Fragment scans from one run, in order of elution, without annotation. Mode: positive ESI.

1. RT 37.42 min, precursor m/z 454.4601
(437.3806 100), (436.4218 24), (394.2592 12), (409.5031 6), (300.3515 5), (422.3896 5), (437.9922 4), (419.4933 4), (391.4236 3), (398.4046 3), (418.4150 2), (352.3486 2), (399.2889 2), (426.5211 2), (123.1653 2), (179.1971 2), (207.1245 2), (395.2582 2), (363.3913 1), (331.3116 1), (249.2870 1), (163.1245 1)

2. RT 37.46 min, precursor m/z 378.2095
(322.1274 100), (363.3356 27), (266.0638 21), (114.0712 16), (123.0550 15), (245.7496 14), (218.7969 13)

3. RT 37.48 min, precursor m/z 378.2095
(360.3075 100), (322.2928 67), (361.2448 37), (321.1059 22), (123.1641 22), (99.1268 21), (292.3023 12), (151.1068 12), (294.9714 12), (165.2118 11), (248.2513 11), (336.3937 10), (115.1518 10), (238.2911 10), (346.3571 8), (181.2224 7), (180.1691 7), (209.1879 7), (249.2750 6), (192.1105 6), (351.1793 6), (252.1777 5)

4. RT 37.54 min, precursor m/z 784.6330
(361.1909 100), (184.0725 50), (207.9971 42), (417.2529 28), (305.1286 13), (120.9655 12), (577.5151 8), (312.3263 4), (473.3126 3), (655.7570 3), (289.9433 3), (99.8646 3), (672.4332 3), (109.1000 3), (105.1348 3), (167.7974 3), (342.9387 3), (97.1005 3), (144.8446 3), (385.1941 3), (420.2418 2), (446.7547 2)

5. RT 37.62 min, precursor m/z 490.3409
(378.1888 100), (377.1861 37), (434.2508 33), (322.1263 16), (321.1244 9), (336.3561 4), (379.3515 3), (99.0435 3), (342.3141 3), (108.1200 3), (220.1519 3), (99.0794 3), (306.2333 2), (384.9966 2), (387.8865 2), (132.8642 2), (130.9543 2), (201.0344 2), (143.1776 2)

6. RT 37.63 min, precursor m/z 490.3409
(434.2917 100), (433.3883 22), (472.4443 15), (473.4242 11), (378.2601 9), (377.2368 4), (432.6718 2), (455.3460 2), (348.7490 2), (462.5503 2), (233.1372 1), (416.3796 1), (207.1843 1), (445.4316 1), (435.4541 1), (392.4242 1), (430.3112 1), (427.4521 1)

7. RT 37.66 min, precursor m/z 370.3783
(352.3557 100), (325.3278 33), (314.1864 19), (324.3239 11), (340.3552 10), (310.3451 9), (284.3292 5), (106.0856 5), (310.3085 5), (111.1156 4), (314.3370 4), (296.3293 3), (328.3548 3), (355.2263 3), (109.1010 3), (95.0851 3), (226.2137 2), (97.1004 2), (309.2812 2), (121.1008 2), (307.9001 2), (174.9515 2)

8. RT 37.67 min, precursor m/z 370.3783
(352.3311 100), (314.2119 14), (353.3128 13), (342.4082 8), (335.2729 7), (325.3670 7), (355.0238 6), (328.3220 3), (310.3649 3), (315.1453 2), (339.3389 2), (340.4096 2), (245.2756 1), (312.2469 1), (309.3125 1), (286.1282 1)

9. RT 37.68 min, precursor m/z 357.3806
(184.2051 100), (212.2363 85), (185.2088 45), (213.2398 45), (156.1740 43), (339.3780 30), (240.2684 27), (241.2713 26), (157.1771 18), (301.3279 18), (338.3744 14), (311.3487 13), (287.0091 11), (285.3341 9), (189.1288 7), (141.1607 7), (139.0115 6), (193.0853 6), (92.9464 6), (228.1060 6), (189.9306 5)

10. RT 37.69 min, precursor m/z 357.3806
(357.3766 100), (312.3860 17), (339.4160 11), (301.2161 10), (313.2310 3), (321.2676 2), (185.2158 2), (245.2951 1), (163.1441 1), (329.3324 1), (287.2974 1), (209.1549 1), (255.2685 1), (259.2464 1), (169.0301 1), (326.7612 1), (265.2162 1), (296.2238 1), (311.3369 1), (253.2046 1), (282.3234 1), (330.3869 1)

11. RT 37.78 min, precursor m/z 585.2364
(568.2942 100), (567.6835 35), (211.1839 25), (339.9844 16), (566.7853 8), (529.2617 8), (475.2519 7), (441.2494 5), (442.5034 3), (419.2798 3), (473.3801 1)

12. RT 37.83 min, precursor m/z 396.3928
(378.3957 100), (323.3882 39), (368.3707 29), (354.3418 27), (336.4137 23), (379.4113 23), (360.3995 17), (340.3756 11), (337.3922 9), (123.1578 8), (350.4008 8), (324.3544 7), (298.2972 6), (267.2628 5), (309.2791 5), (355.2845 5), (341.3854 4), (312.3799 4), (282.2226 4), (130.0928 4), (250.2387 4), (281.2452 4)

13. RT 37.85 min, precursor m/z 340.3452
(323.3241 100), (305.3374 44), (322.3218 15), (304.3586 7), (303.3128 3), (256.2878 3), (242.3066 3), (227.2498 2), (270.2735 2), (199.1964 2), (97.1291 2), (213.2531 2), (255.3205 2), (241.2903 2), (228.2660 2), (95.0939 2), (164.2024 2), (151.2000 2), (171.1907 2), (283.2451 1), (150.1298 1), (214.2702 1)

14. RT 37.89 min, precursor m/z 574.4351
(556.5059 100), (557.4644 63), (565.4889 37), (518.2246 30), (539.4120 22), (516.5098 20), (283.3141 18), (473.3896 17), (555.5878 16), (529.4461 15), (515.5104 14), (519.2399 14), (199.2024 12), (227.2270 11), (427.3983 9), (493.5602 8), (538.3715 7), (455.5044 7), (470.4184 7), (327.1245 7), (514.3654 7), (511.5070 7)

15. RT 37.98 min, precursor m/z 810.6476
(207.9973 100), (184.0726 69), (625.5144 29), (603.5306 28), (312.3240 18), (120.9654 17), (361.1894 7), (227.1997 6), (338.3394 5), (417.2530 5), (443.2718 4), (294.7405 4), (109.1012 4), (680.3331 3), (564.9726 3), (305.8853 3), (726.0056 3), (317.2580 3), (271.1101 3), (161.1255 3)

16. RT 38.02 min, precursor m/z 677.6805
(339.3784 100), (338.3923 55), (340.3582 53), (661.5893 8), (184.0816 6), (659.6757 5), (660.5876 5), (617.6506 4), (322.3716 3), (621.4743 3), (323.3313 3), (619.4790 2), (622.4303 2), (305.3268 2), (589.8789 2), (547.3378 1), (603.4637 1), (341.2990 1), (641.4396 1), (185.1873 1), (304.3605 1), (657.7342 1)

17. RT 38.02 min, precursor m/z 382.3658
(323.3291 100), (382.3695 58), (354.3713 40), (284.3297 18), (364.3562 15), (340.3561 6), (270.3152 3), (99.0434 2), (310.3080 2), (352.3565 2), (95.0847 2), (312.3245 2), (336.3585 2), (97.1007 2), (109.1002 2), (123.1162 2), (111.1163 2), (322.3423 1), (113.0587 1), (298.3094 1)

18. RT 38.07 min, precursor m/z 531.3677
(513.4098 100), (475.3648 97), (473.5675 21), (514.6006 19), (488.4019 19), (362.3436 16), (457.3598 15), (494.5686 14), (435.4680 12), (158.1906 12), (227.2789 12), (282.0804 11), (255.1114 11), (418.2204 11), (522.9979 10), (438.0762 10), (364.2128 9), (489.5307 9), (321.1821 9), (486.4894 9), (495.4807 8), (496.4979 8)

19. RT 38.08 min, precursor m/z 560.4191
(473.2934 100), (542.5500 24), (515.4589 21), (543.4114 18), (504.3920 13), (499.4524 11), (474.2545 8), (415.3144 8), (525.4552 7), (541.6058 7), (472.3703 5), (500.5837 5), (476.3267 4), (420.1882 4), (551.8523 4), (517.3875 3), (410.8548 3), (524.2825 3), (507.2710 3), (169.0826 3), (356.2044 3), (447.3351 3)

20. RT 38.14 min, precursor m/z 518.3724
(417.2536 100), (361.1910 62), (473.3155 49), (305.1296 1)

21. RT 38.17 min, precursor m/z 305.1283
(249.0716 100), (287.3494 1)

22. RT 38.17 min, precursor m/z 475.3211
(363.1974 100), (419.2600 96), (362.1946 64), (475.3232 27), (418.2571 26), (361.1906 12), (307.1351 4), (306.1335 3), (109.1006 2), (417.2455 1), (137.1332 1), (151.1482 1), (370.9784 1), (454.7741 1), (122.1622 1)

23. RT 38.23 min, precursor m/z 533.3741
(473.4867 100), (515.5421 69), (474.3652 50), (516.4982 21), (475.5627 20), (477.4142 10), (497.5199 9), (431.5096 6), (417.4531 5), (196.2323 5), (487.4042 4), (213.1949 4), (457.3951 3), (514.6690 3), (461.4889 3), (488.2733 3), (419.7896 3), (489.5433 3), (501.4014 3), (491.5583 2), (149.1045 2), (137.1550 2)

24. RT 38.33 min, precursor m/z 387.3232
(201.1482 100), (370.3687 13), (219.1682 11), (173.1200 10), (331.1788 9), (369.3978 9), (243.1687 3), (202.1814 2), (368.7502 2), (261.2214 2), (332.1679 1), (145.1863 1)

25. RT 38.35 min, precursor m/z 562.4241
(544.5736 100), (467.1680 64), (545.4859 43), (329.1485 34), (504.5203 28), (475.4159 28), (543.7037 21), (474.7159 18), (506.4557 18), (527.2078 17), (509.4679 13), (516.4717 12), (527.8623 12), (476.4791 11), (503.4276 11), (535.4734 10), (517.4748 9), (413.9117 8), (407.2737 8), (530.6438 8), (502.5468 7), (507.4245 7)

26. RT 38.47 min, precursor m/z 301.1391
(301.1395 100), (240.2313 1), (245.0780 1), (282.3156 1)

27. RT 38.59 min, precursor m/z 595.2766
(578.3174 100), (577.6902 50), (239.2293 34), (321.9730 33), (539.3412 32), (537.4884 5), (576.3536 4), (535.5527 3), (531.7261 2), (137.1240 2), (267.3023 1), (575.1824 1), (550.4656 1), (549.4865 1), (278.2503 1), (586.4661 1), (226.1824 1), (534.5195 1), (311.3463 1), (465.3212 1), (532.5562 1), (521.2156 1)

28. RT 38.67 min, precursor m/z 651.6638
(595.3154 100), (539.2524 93), (184.0724 7), (483.1901 4), (109.1008 3), (131.0858 2), (145.1006 2), (341.6894 1), (105.0691 1), (330.2251 1), (244.2676 1), (428.9764 1), (604.1107 1), (425.2816 1), (231.1453 1), (412.1540 1), (313.0749 1), (483.3700 1), (102.8884 1), (306.7138 1), (92.0738 1)

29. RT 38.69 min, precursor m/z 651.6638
(595.3990 100), (313.3640 45), (596.3918 36), (312.3402 26), (314.3834 22), (539.2847 10), (633.6805 4), (340.4214 3), (540.2816 3), (634.6906 2), (184.0025 2), (341.3395 2), (635.5503 1)

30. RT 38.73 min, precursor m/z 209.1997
(191.0628 100), (149.0496 81), (167.0585 52), (209.2008 13), (121.1547 4), (151.1618 3), (135.1405 2), (83.0059 2), (191.9359 2), (107.1158 1), (177.1435 1), (97.1002 1)

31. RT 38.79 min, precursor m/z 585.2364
(568.2844 100), (567.6246 36), (211.1879 22), (340.0115 17), (475.3775 5), (566.4470 5), (529.3506 3), (419.3078 2), (565.3214 2), (341.2343 1), (527.6177 1), (442.3708 1)

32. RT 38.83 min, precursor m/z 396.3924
(378.4165 100), (396.3956 80), (323.3623 36), (350.3426 23), (360.4255 22), (368.4257 18), (354.4178 17), (336.3586 17), (379.3788 14), (337.3441 11), (298.3103 10), (324.3993 7), (340.1948 7), (364.3700 6), (312.3132 5), (282.3241 5), (130.0501 4), (326.3188 4), (190.9870 4), (125.0401 4), (149.1634 4), (327.3748 4)

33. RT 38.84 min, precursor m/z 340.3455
(323.3644 100), (305.3385 42), (304.3666 7), (303.3601 4), (284.3199 3), (256.3009 3), (227.2307 3), (213.1996 2), (199.2242 2), (242.2969 2), (241.2626 2), (111.1012 2), (269.2941 2), (200.2516 2), (157.1258 2), (214.2511 2), (283.3521 1), (255.2738 1), (165.1705 1), (150.1512 1), (149.1112 1), (129.0961 1)

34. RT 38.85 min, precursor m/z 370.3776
(352.3557 100), (325.3275 21), (342.3713 10), (284.3300 10), (340.3559 8), (314.1862 7), (310.3077 7), (324.3232 7), (106.0855 4), (113.0600 2), (111.1159 2), (336.8617 2), (112.8525 2), (97.1004 2), (124.9606 2), (138.1311 2), (111.1271 1)

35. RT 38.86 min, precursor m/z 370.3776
(352.3831 100), (370.3796 78), (353.3026 13), (314.1917 8), (325.3635 8), (342.3761 6), (310.3584 6), (355.1889 5), (324.3415 2), (296.2718 2), (217.2160 2), (328.3397 2), (315.3220 2), (326.3762 2), (341.3406 1), (311.3661 1), (335.3293 1), (338.2810 1), (300.3101 1), (131.1432 1), (97.0741 1)

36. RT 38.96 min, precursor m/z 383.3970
(285.3328 100), (109.1005 32), (365.3533 27), (99.0431 22), (327.0784 21), (284.3302 18), (270.2775 16), (355.3764 15), (381.0490 14), (128.9202 13), (137.1310 13), (155.1158 11)

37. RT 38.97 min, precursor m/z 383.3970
(365.3273 100), (338.3376 43), (323.2884 31), (327.2085 20), (366.3527 17), (155.1296 16), (271.2273 15), (341.3635 11), (347.3987 10), (170.2031 7), (298.1702 6), (253.2397 5), (179.1762 5), (310.2244 4), (295.0810 4), (167.1913 4), (112.1514 4), (153.0867 4), (340.1940 4), (346.3651 4), (241.1822 4), (281.2961 3)

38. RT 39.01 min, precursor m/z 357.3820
(357.3871 100), (339.3448 13), (301.3297 6), (232.1693 5), (318.2516 2), (327.3466 2), (281.9298 2), (301.1068 2), (141.1173 2), (151.1211 2), (211.9277 2)

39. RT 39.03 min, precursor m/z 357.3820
(339.2681 100), (301.3145 31), (231.2283 19), (287.2195 14), (297.0880 13), (327.3779 12), (283.3336 9), (137.0622 9), (247.2676 8), (282.3253 8), (265.2791 8), (340.3898 7), (273.2655 7), (203.2455 6), (232.2103 6), (291.3612 6), (241.2996 6), (288.3590 5), (265.9062 5), (313.2330 5), (298.3528 4), (263.3051 4)

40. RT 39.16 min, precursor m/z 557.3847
(501.3109 100), (445.2486 57), (295.1444 10), (123.0800 6), (501.2258 5), (288.1453 4), (455.9104 4), (135.0781 4), (357.8256 4), (103.0617 4), (311.8165 4), (310.9529 3)

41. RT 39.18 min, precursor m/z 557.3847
(501.2929 100), (540.4502 53), (539.4043 30), (292.1382 26), (445.2507 9), (475.4824 9), (502.2703 7), (522.3948 5), (494.5571 4), (512.5226 4), (497.3900 3), (484.4147 3), (511.4525 3), (459.4680 3), (123.1265 3), (499.4542 3), (295.1602 3), (541.4783 2), (293.2093 2), (549.1223 2), (483.3622 2), (403.4046 2)

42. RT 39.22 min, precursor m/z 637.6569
(326.3113 100), (581.2199 72), (582.2826 16), (619.5256 10), (629.2225 8), (312.3241 8), (620.5286 6), (525.2670 5), (563.3489 4), (579.7686 3), (459.2749 3), (507.2619 2), (577.5722 2), (574.6912 2), (313.3601 2), (601.4276 2), (458.3568 1), (431.4030 1), (592.6657 1), (485.4632 1), (327.2058 1), (460.0974 1)

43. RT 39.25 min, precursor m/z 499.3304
(443.2690 100), (387.2066 17), (499.3311 16)

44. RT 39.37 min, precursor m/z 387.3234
(201.1099 100), (370.4233 10), (219.1128 10), (369.3024 10), (173.1321 9), (331.1705 6), (243.1715 4), (352.3496 3), (177.1418 2), (269.2062 1), (187.1356 1), (217.2698 1), (203.2481 1)

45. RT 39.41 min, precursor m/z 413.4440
(395.3621 100), (396.3434 75), (301.1296 38), (357.0709 26), (368.3909 25), (353.3667 19), (355.2173 16), (245.2448 16), (329.3609 14), (287.1744 12), (371.3361 12), (273.2295 12), (130.1660 12), (377.3772 10), (302.1896 8), (267.3366 8), (397.3230 8), (255.2465 7), (269.1570 7), (369.3771 7), (137.1295 6), (323.3663 6)

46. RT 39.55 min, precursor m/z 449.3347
(431.4202 100), (413.4453 15), (393.2722 14), (165.0833 10), (391.3854 9), (403.6606 7), (123.0780 7), (137.1467 6), (432.4152 6), (151.1782 5), (291.2606 4), (193.2267 4), (263.2381 4), (309.3430 4), (140.9896 4), (183.2076 3), (109.1363 3), (323.3076 3), (147.9237 3), (347.3970 3), (233.1902 3), (421.4373 3)

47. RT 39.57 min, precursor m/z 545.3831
(500.4008 100), (489.4776 54), (527.4783 49), (488.7042 20), (528.4352 17), (499.4345 15), (487.5485 8), (482.6747 7), (509.5500 5), (510.5019 5), (502.4737 5), (471.3427 4), (423.3926 4), (433.3578 4), (432.4000 4), (447.4154 3), (403.3284 3), (419.5108 3), (310.2440 3), (415.3831 3), (457.1779 3), (255.8996 3)

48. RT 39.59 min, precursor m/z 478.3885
(433.3369 100), (460.4494 14), (432.7045 8), (461.3451 5), (442.6951 2), (459.8476 2), (434.4179 1), (423.3715 1), (208.2266 1), (419.4529 1), (141.1523 1)

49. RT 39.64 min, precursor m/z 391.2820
(149.0251 100), (279.1167 91), (113.1203 31), (166.9942 18), (261.0382 15), (373.3589 12), (335.2312 6), (363.2491 5), (307.1715 3), (333.3236 3), (123.0463 2), (279.7463 2), (165.1686 1), (233.1401 1), (205.2560 1), (374.2738 1), (372.6652 1), (277.8838 1)

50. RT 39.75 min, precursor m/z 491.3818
(473.4782 100), (455.5430 12), (435.3236 11), (474.4430 7), (445.4049 6), (270.2903 5), (447.4174 4), (417.4524 4), (363.3924 3), (379.4056 3), (207.1830 3), (415.4487 3), (165.2102 3), (434.4315 3), (183.1897 3), (449.3860 3), (205.1608 2), (483.0061 2), (307.2203 2), (177.2304 2), (365.3314 2), (369.4366 2)

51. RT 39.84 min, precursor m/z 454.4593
(437.3671 100), (454.4543 81), (409.3851 8), (419.4993 6), (329.1673 6), (183.2309 5), (315.2558 5), (267.3065 5), (394.2221 5), (352.2651 4), (435.8163 4), (408.4344 3), (399.3298 3), (418.3819 3), (398.3972 3), (391.3057 3), (305.1114 3), (333.0323 3), (413.0205 2), (341.4180 2), (353.3243 2), (328.3313 2)

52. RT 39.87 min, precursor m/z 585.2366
(568.0917 100), (211.1559 24), (339.9601 12), (566.8229 3), (565.9395 3), (419.2526 1), (529.4078 1), (193.2478 1)

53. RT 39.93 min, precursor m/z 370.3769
(352.3584 100), (353.3101 13), (314.2888 7), (355.1916 5), (300.3373 5), (324.0529 4), (113.1196 3), (254.2966 3), (315.3069 2), (310.3394 2), (335.1128 2), (313.2046 2), (295.2954 1), (216.9612 1), (159.1921 1), (131.1151 1), (341.8870 1), (297.2660 1), (142.0056 1), (311.2156 1)

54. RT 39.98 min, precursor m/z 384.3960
(323.3291 100), (366.3708 89), (310.3090 39), (328.3558 12), (338.3751 10), (313.7889 3), (324.3642 2), (142.8564 2), (147.9627 2)

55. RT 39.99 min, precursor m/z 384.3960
(366.4103 100), (323.3687 35), (367.4223 13), (338.3792 3)

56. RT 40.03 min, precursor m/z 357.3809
(357.3860 100), (339.3570 29), (171.0933 9), (301.2258 8), (265.1578 4), (232.2513 4), (340.3148 4), (273.1796 4), (327.3795 4), (297.2325 4), (283.2204 3), (245.2539 3), (311.2533 3), (259.1170 3), (231.2187 2), (269.0329 2), (329.1973 2), (302.1596 2), (300.1989 2), (324.3257 2), (212.9573 1), (113.1329 1)

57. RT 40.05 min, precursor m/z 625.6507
(313.3406 100), (312.3656 55), (314.3224 54), (339.2859 8), (607.4475 4), (625.6516 3), (569.2767 2), (519.4121 1), (608.5009 1)

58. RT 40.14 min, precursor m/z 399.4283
(299.1734 100), (231.1696 53), (339.3484 34), (381.3159 33), (273.1872 21), (255.0955 20), (199.2149 14), (382.2885 11), (338.3689 9), (353.4372 9), (369.3929 8), (129.0937 8), (300.2616 8), (329.2849 5), (343.3951 4), (311.3711 4), (324.3159 4), (340.3247 3), (241.2796 3), (227.0443 3), (225.2344 3), (370.3976 3)

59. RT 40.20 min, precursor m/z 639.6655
(328.3792 100), (583.4637 87), (621.5599 47), (622.5097 39), (353.3527 36), (314.3767 30), (579.6876 23), (576.7378 20), (582.4469 17), (581.5812 13), (584.5546 13), (539.3333 10), (623.4565 10), (593.8718 10), (307.2054 9), (536.4092 9), (411.2279 9), (551.4010 9), (565.6549 8), (604.7354 8), (376.2527 8), (453.3259 8)

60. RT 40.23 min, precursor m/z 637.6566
(326.3947 100), (581.2976 32), (312.3571 19), (629.1919 6), (582.3115 5), (619.7037 4), (592.6426 2), (620.6918 1), (459.2831 1)

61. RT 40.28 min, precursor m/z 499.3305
(443.2688 100), (387.2063 19), (499.3310 17), (331.1442 1)

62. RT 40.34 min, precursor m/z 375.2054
(319.1787 100), (357.2914 18), (320.2407 12), (123.1608 7), (358.2875 6), (151.1935 4), (263.2278 4), (135.1491 3), (273.3188 3), (231.1668 3), (179.1868 3), (293.2266 2), (302.3142 2), (189.2122 2), (203.1325 2), (315.3433 2), (137.1393 2), (175.1978 2), (339.3654 2), (221.1924 2), (249.2734 2), (153.1462 2)

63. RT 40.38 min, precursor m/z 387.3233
(201.1302 100), (219.1321 11), (173.1799 9), (331.2444 8), (369.3180 8), (243.2508 8), (370.4400 5), (217.1682 3), (352.3983 2), (149.1093 2), (203.1411 1), (202.1802 1), (261.2228 1), (187.1751 1)

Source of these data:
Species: Homo sapiens
Instrument: LTQ Orbitrap Velos
Material: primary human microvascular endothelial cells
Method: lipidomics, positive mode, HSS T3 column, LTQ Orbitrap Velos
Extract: MPLEx chloroform phase (lipids)
Treatment: mock infection
Time: 12 h
Title: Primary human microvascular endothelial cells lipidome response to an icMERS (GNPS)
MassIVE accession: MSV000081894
